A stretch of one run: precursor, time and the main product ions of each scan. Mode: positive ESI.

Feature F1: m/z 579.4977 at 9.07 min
95.0825, 3
124.1078, 4
241.0425, 2
266.0363, 2
282.2803, 2
292.2273, 2
324.2914, 3
325.2871, 2
341.3115, 2
364.0669, 2
364.1737, 2
368.1560, 2
420.2590, 2
436.9104, 1
466.2272, 2
497.8680, 3
534.8315, 2
539.3297, 2
541.0092, 2
569.8124, 2
577.4778, 2
579.4941, 100

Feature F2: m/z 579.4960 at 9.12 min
154.0162, 2
171.1367, 1
228.1193, 1
267.1198, 2
278.1833, 1
280.2677, 2
281.2906, 2
281.8759, 1
282.2793, 2
291.2693, 1
296.2496, 1
298.3460, 3
308.2888, 1
321.2261, 2
383.3116, 1
411.1855, 1
517.3558, 1
519.3545, 1
537.2777, 1
577.4496, 1
577.5193, 2
579.4970, 100

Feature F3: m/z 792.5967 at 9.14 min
99.0764, 9
115.0852, 12
115.1101, 96
117.0892, 66
118.0903, 9
159.1301, 8
173.1547, 100
175.1340, 40
233.1738, 42
261.1737, 10
267.3011, 8
291.2274, 24
298.2376, 11
347.2808, 14
349.2565, 14
350.2851, 8
389.2929, 8
407.3052, 21
465.3429, 13
639.4628, 8
703.4647, 8
789.5847, 9

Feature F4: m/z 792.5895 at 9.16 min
81.0689, 10
115.1097, 86
117.0886, 76
118.0924, 18
173.1514, 100
174.1521, 17
175.1301, 49
217.0805, 10
231.1915, 19
232.1888, 13
233.1694, 35
234.1716, 22
265.1805, 10
273.2051, 15
291.2117, 10
291.2802, 10
349.2587, 18
407.2965, 15
465.3360, 10
466.3442, 12
789.5851, 9
790.6024, 11

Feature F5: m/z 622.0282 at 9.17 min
87.0848, 12
186.9627, 8
206.1430, 13
227.1976, 30
228.1151, 13
271.9331, 10
289.9536, 8
290.9376, 9
325.2399, 7
346.9834, 9
355.0667, 11
367.9619, 7
476.0004, 8
477.9551, 10
478.9850, 7
507.3527, 8
524.3953, 7
558.0190, 10
619.5162, 11
619.5703, 8
620.5197, 8
622.0259, 100

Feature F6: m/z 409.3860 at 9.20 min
107.0882, 38
109.1026, 22
153.1607, 19
163.1451, 21
173.1264, 26
175.1437, 28
177.1634, 17
187.1553, 35
191.1774, 34
203.1805, 22
213.9404, 23
217.2010, 26
230.9211, 21
245.2258, 19
250.0397, 24
256.2198, 19
263.9130, 25
271.9113, 21
319.1362, 17
339.3129, 22
407.3376, 20
409.3860, 100

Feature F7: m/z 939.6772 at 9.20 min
117.0874, 3
153.0502, 3
227.1940, 4
228.1188, 7
229.1268, 3
262.2177, 3
297.1962, 3
304.9876, 3
319.2715, 3
389.2212, 3
501.2933, 3
528.2397, 3
669.9649, 3
711.7425, 3
716.5444, 3
727.3201, 3
788.5208, 4
935.7364, 4
936.6772, 5
937.6412, 6
937.7094, 3
939.6712, 100

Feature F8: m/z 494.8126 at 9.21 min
217.8008, 46
225.1339, 41
228.1185, 39
243.8803, 42
257.1057, 35
274.8155, 29
287.7928, 33
289.7978, 29
316.7908, 33
319.8047, 30
334.8042, 39
336.8055, 84
337.8170, 56
363.7819, 35
379.7960, 43
426.8047, 34
438.1561, 33
447.7759, 54
465.8172, 31
471.7898, 100
479.3932, 33
489.8033, 54

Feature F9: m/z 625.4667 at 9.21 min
156.1395, 12
173.1512, 14
178.1159, 8
190.9756, 11
198.1061, 12
223.0706, 14
228.1174, 13
256.2784, 11
264.0493, 9
283.2758, 11
290.9413, 13
298.0822, 10
343.3161, 9
371.1151, 11
389.9434, 7
465.3969, 9
550.6615, 7
579.5511, 6
622.5174, 7
623.0480, 25
623.5084, 29
625.4604, 100

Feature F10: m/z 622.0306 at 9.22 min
175.1278, 14
197.0811, 10
197.2357, 15
223.9372, 10
270.2450, 11
273.1101, 10
283.2695, 10
288.0707, 15
309.2298, 16
313.1509, 12
418.7711, 9
458.1400, 11
469.2812, 10
541.0155, 14
550.6330, 11
556.5540, 15
559.0227, 10
570.3223, 13
589.0952, 10
601.4870, 9
618.4283, 10
622.0369, 100

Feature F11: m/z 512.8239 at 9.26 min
96.0537, 24
222.0105, 26
228.1224, 100
240.0595, 22
248.1163, 21
274.7959, 35
286.1241, 31
318.7996, 19
319.7850, 22
376.4091, 20
379.7785, 16
381.7962, 17
387.2233, 22
404.8167, 21
453.7845, 26
473.4440, 19
476.3522, 25
489.8005, 18
490.8074, 23
494.4330, 19
507.8189, 22
510.4329, 17

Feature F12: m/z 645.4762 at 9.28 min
83.0831, 9
99.0785, 12
101.0947, 20
115.0697, 11
115.1109, 66
117.0907, 35
173.1539, 66
174.1610, 15
175.1310, 52
176.1384, 12
191.1173, 9
231.1612, 12
231.1845, 10
233.1718, 51
291.2155, 16
309.2219, 11
309.2778, 21
341.2274, 9
465.3445, 11
561.3549, 9
599.4494, 15
645.4676, 100

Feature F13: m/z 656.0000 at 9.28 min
80.9453, 9
115.1113, 48
117.0895, 21
131.0659, 11
173.1531, 100
214.1496, 33
231.1964, 39
233.1737, 44
234.1782, 14
243.1748, 38
251.1828, 18
289.2361, 20
291.2139, 14
307.2581, 14
313.2041, 10
329.2228, 11
347.2787, 23
357.2913, 9
429.2695, 11
485.3407, 15
503.3599, 12
601.4172, 13

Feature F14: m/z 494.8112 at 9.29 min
81.0661, 30
168.0612, 28
184.8884, 31
225.1186, 20
229.8046, 27
243.0335, 24
269.1140, 20
290.8013, 26
309.8134, 20
316.7917, 38
319.7996, 20
330.2258, 23
336.8024, 20
363.7866, 21
365.8049, 25
421.2389, 21
426.8066, 21
453.7930, 52
468.8358, 22
475.4057, 23
476.3134, 28
489.8067, 100

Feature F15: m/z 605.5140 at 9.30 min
98.9828, 15
101.0686, 5
121.0385, 4
208.9290, 6
213.0088, 4
228.1137, 5
259.2334, 6
277.7869, 4
288.7561, 4
289.2435, 5
434.9688, 5
436.9863, 5
476.2233, 5
541.3339, 5
543.9688, 4
602.2781, 6
602.4521, 7
602.5356, 6
603.2592, 4
603.4435, 8
603.5045, 6
605.5154, 100

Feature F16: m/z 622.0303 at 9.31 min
215.1096, 16
219.0839, 11
223.0940, 14
227.2109, 18
228.1195, 12
274.9306, 11
281.9507, 10
292.7742, 13
311.9428, 11
351.9649, 11
395.9719, 10
413.9793, 11
448.1013, 15
467.2847, 13
540.0087, 12
540.0354, 11
558.1130, 15
582.9721, 10
602.0138, 12
619.5508, 11
620.3932, 11
622.0301, 100

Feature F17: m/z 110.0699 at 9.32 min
98.9637, 9
110.0714, 100

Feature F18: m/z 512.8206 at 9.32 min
95.0823, 19
166.0950, 32
172.8559, 22
173.1535, 21
228.1184, 18
236.2386, 23
247.1114, 29
252.2618, 23
264.2678, 75
265.2744, 20
274.7987, 21
289.7832, 17
309.1654, 22
312.0493, 25
328.0124, 25
337.7955, 15
430.3591, 16
454.2021, 24
462.4700, 21
492.4812, 100
510.4246, 21
512.8160, 26

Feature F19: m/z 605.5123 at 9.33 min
140.0627, 5
253.0897, 4
258.1794, 3
262.9463, 4
264.1613, 3
274.8033, 3
279.8268, 3
290.1429, 4
312.3278, 3
369.2631, 3
403.2069, 6
405.2942, 4
411.9500, 2
477.3757, 4
505.2933, 3
548.5986, 3
563.0062, 3
571.5308, 3
589.5355, 3
602.4521, 9
603.4705, 7
605.5067, 100

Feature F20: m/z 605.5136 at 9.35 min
98.9854, 15
189.0307, 4
205.1930, 5
228.1227, 6
230.9940, 5
275.1056, 4
279.2280, 5
280.0453, 6
361.8168, 5
390.0378, 3
392.0314, 5
421.9451, 5
461.7245, 4
518.9111, 5
520.9012, 4
602.4731, 4
602.5114, 4
602.5497, 5
603.3594, 5
603.4487, 19
603.5383, 4
605.5083, 100

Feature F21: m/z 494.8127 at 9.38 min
98.9803, 23
166.0695, 21
172.8583, 46
297.2319, 22
308.8083, 24
310.3090, 22
317.8058, 25
318.7934, 45
336.8029, 54
363.8099, 23
381.8190, 22
387.2508, 24
408.8091, 33
409.9652, 26
451.7609, 27
455.1797, 23
465.7758, 24
469.8034, 39
471.7845, 31
479.3880, 24
489.8048, 100
490.8000, 23

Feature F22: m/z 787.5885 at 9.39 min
107.9683, 2
119.0818, 2
123.0896, 5
125.0807, 6
173.1606, 3
227.2072, 3
228.1177, 3
279.2206, 2
389.2409, 2
431.2532, 2
439.1935, 2
461.1416, 2
507.3644, 2
508.3882, 3
665.6317, 2
705.4568, 3
755.8525, 3
784.5061, 2
784.6304, 5
785.5045, 2
785.6454, 2
787.5862, 100

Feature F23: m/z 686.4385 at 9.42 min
115.1087, 26
117.0901, 21
156.9653, 9
173.1542, 62
185.1325, 10
200.1739, 9
214.1542, 31
231.1902, 14
233.1751, 12
243.1783, 21
272.1981, 19
301.2097, 12
330.2389, 9
371.2385, 12
388.2797, 8
400.2616, 9
429.2770, 13
487.3074, 9
603.4146, 14
659.4783, 9
679.4531, 12
686.4376, 100

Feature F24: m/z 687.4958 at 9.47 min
101.0940, 12
115.0741, 17
115.1088, 34
116.1123, 13
117.0891, 18
173.1514, 100
186.1357, 16
214.1523, 16
231.1972, 24
233.1738, 23
249.2018, 13
272.1937, 33
289.2320, 23
290.2455, 14
307.2396, 10
347.2810, 14
427.2980, 11
429.2836, 11
465.3269, 11
485.3354, 10
487.3310, 10
685.4302, 75

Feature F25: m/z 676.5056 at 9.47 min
82.9408, 10
99.0752, 10
101.0927, 12
115.0765, 29
115.1081, 14
117.0901, 71
118.0912, 19
133.0871, 10
156.1340, 11
173.1510, 67
175.1299, 100
176.1411, 11
227.2011, 41
231.1956, 13
231.2349, 10
233.1712, 30
248.2386, 11
299.2800, 16
343.2023, 10
349.2567, 30
387.2370, 10
507.4022, 39

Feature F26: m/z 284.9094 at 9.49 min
98.9604, 16
192.8719, 32
198.9616, 22
203.8611, 36
204.8559, 17
215.8883, 42
216.8875, 33
217.8847, 26
220.8699, 25
226.1042, 25
230.8532, 26
230.8721, 20
233.9010, 25
235.8916, 56
238.8752, 19
243.8808, 49
244.8826, 27
261.8962, 100
263.8905, 50
279.9034, 76
281.8978, 28
284.9076, 58

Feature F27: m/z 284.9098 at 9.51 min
80.9442, 31
126.9668, 54
192.8768, 45
194.8979, 30
202.8672, 64
214.0687, 29
215.8905, 73
222.8587, 31
228.1214, 47
230.8719, 53
233.9006, 65
238.8898, 26
243.8828, 100
244.8782, 38
245.8792, 26
256.8846, 45
258.8816, 29
261.8555, 29
261.8946, 90
263.8897, 70
268.2650, 28
281.8994, 27

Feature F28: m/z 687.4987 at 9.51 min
99.0805, 10
115.1103, 100
117.0906, 15
167.0408, 10
173.1536, 71
233.1773, 22
243.1751, 25
249.2031, 11
267.0108, 12
270.2225, 11
272.2074, 14
311.2224, 10
313.2020, 10
329.2249, 15
330.2426, 12
347.2808, 26
369.2591, 28
429.2854, 27
467.7995, 11
487.3254, 10
601.4382, 13
685.4314, 13

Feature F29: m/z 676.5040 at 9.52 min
115.0743, 16
115.1099, 67
117.0896, 43
173.1512, 100
175.1350, 15
187.0282, 9
191.1250, 10
200.0215, 10
231.1612, 15
231.1949, 17
233.1733, 26
234.1756, 17
263.2556, 10
291.2139, 24
292.2110, 13
349.2607, 28
367.2674, 14
407.2938, 17
467.3649, 22
500.3512, 11
504.6577, 10
639.4669, 12

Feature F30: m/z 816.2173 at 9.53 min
221.0808, 19
239.0921, 28
240.0968, 10
266.9960, 23
267.9998, 17
281.0512, 38
299.0580, 45
300.0633, 24
355.0699, 100
356.0681, 28
357.0613, 19
358.0614, 12
359.0240, 13
360.0237, 10
374.0754, 13
415.0349, 11
429.0817, 11
503.0992, 15
505.0956, 16
578.1151, 9
813.5971, 14
814.6309, 9

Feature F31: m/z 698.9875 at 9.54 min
115.0730, 3
115.1116, 5
117.0894, 3
173.1515, 3
214.1532, 6
255.1549, 3
282.2468, 3
301.1689, 3
301.7145, 3
465.3305, 3
483.3401, 3
531.4861, 3
533.4167, 3
556.4455, 3
619.3970, 3
643.1115, 3
675.4652, 3
696.0055, 5
696.5119, 18
696.6874, 3
697.0146, 3
698.9819, 100

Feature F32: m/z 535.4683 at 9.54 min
219.8613, 20
227.0298, 17
233.8181, 16
246.1338, 20
262.7968, 25
264.2655, 16
282.2753, 76
318.7852, 28
337.8089, 22
363.7909, 29
406.7756, 17
408.7873, 50
413.7958, 18
445.8258, 16
451.7836, 17
453.7809, 33
471.7984, 39
477.2858, 19
489.8104, 83
518.5046, 16
533.4218, 16
535.4650, 100

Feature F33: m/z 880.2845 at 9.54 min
101.0674, 26
115.1130, 27
117.0908, 32
154.1200, 33
173.1463, 27
175.1258, 29
184.0751, 24
209.1098, 27
274.8108, 46
327.2143, 35
350.2496, 24
375.0925, 25
378.9883, 38
408.3052, 33
510.8184, 31
603.3876, 29
781.5162, 31
797.3504, 25
862.0794, 25
877.6548, 27
878.2898, 100
880.2751, 62

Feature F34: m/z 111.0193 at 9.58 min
109.8466, 5
110.0653, 100
111.0196, 61
111.0634, 79
111.0934, 21

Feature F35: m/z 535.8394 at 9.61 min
244.7931, 22
246.8038, 21
273.8010, 55
274.8060, 39
281.2939, 50
282.2824, 100
316.7956, 24
318.7870, 28
319.8017, 41
336.7990, 32
363.7937, 65
379.7827, 27
408.7935, 37
453.7733, 44
471.7908, 33
471.8301, 53
481.1526, 22
487.8078, 27
489.8062, 74
490.8142, 27
491.8045, 23
512.8270, 65

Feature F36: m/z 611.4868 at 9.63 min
139.0908, 4
207.0324, 5
257.1133, 5
264.1478, 4
324.6977, 4
328.3103, 4
341.2208, 4
358.9421, 4
432.8617, 5
498.1137, 4
506.2792, 7
513.1001, 4
526.7825, 4
551.6348, 7
566.5812, 8
567.1668, 5
591.5222, 5
591.6100, 7
597.4775, 5
608.5403, 5
609.5518, 6
611.4848, 100

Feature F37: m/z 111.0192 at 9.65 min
98.9627, 100
106.0130, 94
111.0194, 45

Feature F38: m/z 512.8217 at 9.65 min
227.2080, 24
227.7998, 37
240.0082, 28
254.2527, 66
255.0728, 26
271.2629, 26
282.2789, 83
283.2818, 41
286.0400, 25
299.3001, 23
310.3069, 29
311.2714, 24
318.7959, 41
427.2267, 29
454.7812, 28
469.3853, 34
471.7976, 28
488.8432, 27
489.7950, 28
498.3958, 26
509.5095, 67
510.5092, 100

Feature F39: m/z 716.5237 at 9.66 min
115.1083, 67
117.0877, 31
173.1490, 100
173.1854, 14
176.1364, 14
214.1507, 12
231.2016, 13
233.1710, 16
240.0501, 25
272.2000, 30
291.2245, 16
309.1780, 14
363.7835, 12
405.3242, 15
427.2994, 15
429.2825, 15
463.3655, 14
531.3295, 16
547.3470, 12
547.4255, 13
571.3380, 12
714.5588, 23

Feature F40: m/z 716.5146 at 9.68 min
115.1108, 36
117.0897, 92
118.0944, 18
173.1522, 100
174.1535, 36
175.1305, 52
214.1519, 17
231.1952, 75
232.1982, 38
243.1729, 47
249.2027, 22
272.1973, 35
289.2353, 32
311.2259, 35
329.2018, 16
347.2819, 25
429.2922, 17
498.4049, 14
543.3820, 14
662.4993, 20
713.5729, 26
714.5479, 25

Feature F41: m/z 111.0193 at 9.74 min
78.9988, 43
94.0401, 62
94.0623, 39
100.8964, 31
111.0183, 100

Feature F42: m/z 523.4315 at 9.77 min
98.9873, 2
174.8644, 2
199.0246, 1
207.0361, 1
212.2076, 1
219.1595, 1
245.8781, 2
247.9104, 1
296.3315, 1
298.3459, 2
314.2830, 1
321.2375, 1
329.8435, 1
330.8432, 1
347.9514, 2
350.2327, 1
485.0441, 1
497.8320, 1
508.3058, 1
520.4707, 1
521.4545, 1
523.4309, 100

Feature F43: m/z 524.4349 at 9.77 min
183.2052, 5
189.9839, 3
215.8902, 4
261.9072, 3
270.3148, 8
282.8557, 4
297.0926, 3
298.0784, 2
299.3450, 3
300.0507, 4
384.7236, 2
396.7180, 4
449.3474, 2
466.0153, 3
475.9658, 3
477.3731, 4
478.3975, 4
479.5568, 3
502.0279, 4
520.0016, 2
522.5927, 78
524.4340, 100

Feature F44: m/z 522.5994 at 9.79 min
100.1160, 3
209.0327, 2
227.8757, 3
230.1372, 2
268.3036, 3
281.9371, 3
283.6975, 2
299.3477, 2
320.0168, 3
323.0250, 2
331.8405, 2
340.2493, 2
377.1879, 2
436.4663, 4
466.8045, 2
473.0448, 2
484.3615, 3
486.4664, 3
489.4918, 2
492.8616, 2
520.4458, 2
522.5969, 100

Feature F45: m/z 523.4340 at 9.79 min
129.0724, 1
152.8318, 3
190.0131, 2
221.0350, 2
228.1181, 5
229.1187, 2
254.2466, 2
268.2920, 2
298.3413, 3
300.9884, 3
301.0559, 3
405.9004, 3
406.1579, 2
439.9254, 2
441.8160, 3
445.9989, 2
462.4198, 1
475.1935, 2
479.8490, 2
505.1001, 1
505.2044, 1
523.4302, 100

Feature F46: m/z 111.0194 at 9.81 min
100.0085, 21
111.0195, 100

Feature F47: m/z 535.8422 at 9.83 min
201.8636, 19
208.8811, 13
246.7987, 16
273.7869, 15
281.2965, 13
282.2753, 39
318.7978, 17
319.7989, 15
363.7859, 36
364.7942, 13
381.7967, 13
406.7948, 14
408.7916, 37
415.7997, 17
426.7993, 35
451.7958, 13
471.7997, 38
472.8245, 14
489.8050, 100
490.8086, 16
507.8144, 19
512.8137, 20

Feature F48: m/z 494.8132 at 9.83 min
217.8851, 26
227.8155, 24
229.8038, 25
246.8045, 23
260.7800, 22
273.7939, 20
274.7982, 34
289.9312, 21
302.8189, 24
307.8037, 21
322.0117, 21
324.7908, 22
334.8063, 50
343.8215, 22
363.7964, 53
379.9871, 26
381.8032, 20
453.7859, 36
469.7821, 26
471.7971, 51
489.7982, 100
490.8457, 22

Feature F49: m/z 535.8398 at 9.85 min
262.8674, 30
274.7928, 26
281.2847, 24
282.2745, 22
289.7887, 24
296.8101, 20
316.7948, 19
318.7901, 49
336.8110, 28
342.9569, 25
363.7858, 55
364.7922, 26
408.7894, 26
409.7870, 20
426.7885, 36
451.7845, 27
471.7914, 54
489.8081, 100
490.8058, 26
491.7996, 19
494.8102, 24
507.8126, 31

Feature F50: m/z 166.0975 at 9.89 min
80.9446, 15
95.0533, 14
124.0868, 12
125.0791, 12
137.0875, 8
138.1027, 11
148.0884, 15
149.0708, 19
166.0951, 100

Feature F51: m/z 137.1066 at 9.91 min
96.0559, 16
96.9368, 5
137.1052, 100

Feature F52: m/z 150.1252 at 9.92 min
106.0666, 12
110.0636, 16
124.0871, 14
133.0727, 10
134.0446, 23
150.1277, 100

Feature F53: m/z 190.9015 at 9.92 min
90.9033, 31
133.0378, 90
138.0510, 55
138.9009, 68
160.0949, 44
163.1262, 100
174.0824, 61
190.9025, 18

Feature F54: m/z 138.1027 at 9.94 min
97.2502, 100

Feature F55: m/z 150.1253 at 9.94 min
80.9434, 10
82.9406, 11
92.0567, 4
104.9938, 10
107.0704, 9
109.0712, 22
132.0816, 10
133.0749, 7
150.1264, 100

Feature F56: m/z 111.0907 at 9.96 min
79.0004, 10
82.9970, 14
83.9364, 10
87.0022, 37
88.0023, 28
88.9995, 10
91.0070, 37
97.0052, 58
98.9590, 37
99.0100, 31
100.0116, 100
100.9528, 17
104.0856, 12
107.0020, 15
108.0158, 10
109.0157, 37
111.0891, 72

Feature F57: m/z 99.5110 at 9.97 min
75.9426, 6
78.0004, 6
83.9952, 12
87.0025, 29
88.0019, 66
88.9995, 36
90.9457, 8
91.0068, 17
92.0080, 9
93.9972, 7
96.0087, 12
97.0078, 100
98.0045, 24

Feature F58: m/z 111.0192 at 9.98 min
77.9958, 7
78.9966, 4
87.0023, 18
88.0022, 19
89.0021, 3
90.0060, 1
91.0061, 3
96.0072, 6
97.0077, 15
98.0049, 6
98.9586, 2
99.0110, 12
100.0108, 22
100.9559, 2
101.0087, 6
105.1363, 1
109.0185, 7
111.0179, 100

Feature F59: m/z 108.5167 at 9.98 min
80.9399, 44
86.9996, 75
88.0008, 18
89.0059, 100
90.9450, 50
96.0077, 80
97.0060, 38
98.9365, 29
99.9455, 39

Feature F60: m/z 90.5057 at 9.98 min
78.9972, 23
84.0020, 27
88.0022, 100
88.0191, 30
88.0425, 9
88.9436, 5
88.9995, 21

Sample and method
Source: Homo sapiens
MS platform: maXis
Preparation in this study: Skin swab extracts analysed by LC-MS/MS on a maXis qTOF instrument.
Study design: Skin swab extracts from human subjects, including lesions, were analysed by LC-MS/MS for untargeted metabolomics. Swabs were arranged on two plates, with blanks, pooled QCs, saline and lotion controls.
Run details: material: skin swab extract
Title: skin swabs
